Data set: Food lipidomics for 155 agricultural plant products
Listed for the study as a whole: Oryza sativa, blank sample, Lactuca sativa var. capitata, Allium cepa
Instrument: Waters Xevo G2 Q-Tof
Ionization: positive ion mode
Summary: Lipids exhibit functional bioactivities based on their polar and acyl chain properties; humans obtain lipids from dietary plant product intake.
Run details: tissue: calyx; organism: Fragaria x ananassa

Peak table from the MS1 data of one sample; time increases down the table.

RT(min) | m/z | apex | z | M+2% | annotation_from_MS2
2.18 | 629.258 | 4.6e3 | - | - |
2.18 | 455.352 | 3.1e3 | 1 | - |
2.24 | 742.469 | 6.6e3 | 1 | 13 |
2.24 | 747.429 | 2.6e3 | - | - |
2.27 | 648.394 | 2.2e3 | 1 | - |
2.29 | 315.252 | 2.9e4 | 1 | - |
2.29 | 301.239 | 2.8e3 | - | - |
2.29 | 259.189 | 2.3e3 | - | - |
2.33 | 604.371 | 3.0e3 | - | - |
2.34 | 593.273 | 1.0e5 | 1 | 10 |
2.34 | 726.475 | 6.0e3 | - | - |
2.34 | 403.303 | 4.4e3 | - | - |
2.36 | 439.356 | 2.1e4 | 1 | 5 | C30H47O2+
2.36 | 291.267 | 1.0e4 | 1 | - |
2.36 | 411.360 | 5.8e3 | - | - |
2.36 | 191.180 | 3.5e3 | - | - |
2.36 | 474.394 | 2.7e3 | - | - |
2.36 | 458.371 | 2.4e3 | - | - |
2.38 | 256.263 | 3.1e4 | - | - |
2.38 | 702.468 | 3.3e3 | 1 | - |
2.38 | 1145.319 | 2.3e3 | - | - |
2.40 | 826.519 | 6.0e3 | 1 | - |
2.40 | 524.368 | 4.1e3 | 1 | - |
2.42 | 560.346 | 3.0e3 | - | - |
2.51 | 282.277 | 3.3e3 | - | - |
2.56 | 601.419 | 6.4e4 | 1 | 9 |
2.56 | 600.413 | 5.1e4 | - | - |
2.56 | 181.122 | 2.2e3 | - | - |
2.57 | 583.411 | 1.8e4 | - | - |
2.57 | 565.400 | 6.7e3 | 1 | - |
2.60 | 599.407 | 2.3e3 | - | - |
2.61 | 828.533 | 3.8e3 | 1 | - |
2.62 | 584.416 | 8.1e3 | 1 | 6 |
2.63 | 786.486 | 4.7e3 | 1 | - |
2.67 | 607.288 | 4.0e4 | 1 | 10 |
2.67 | 282.221 | 1.8e4 | 1 | - |
2.72 | 601.420 | 7.3e4 | 1 | 10 | C40H57O4+
2.73 | 986.605 | 2.4e3 | - | - |
2.76 | 473.346 | 6.0e3 | 1 | - |
2.76 | 490.371 | 3.6e3 | 1 | - |
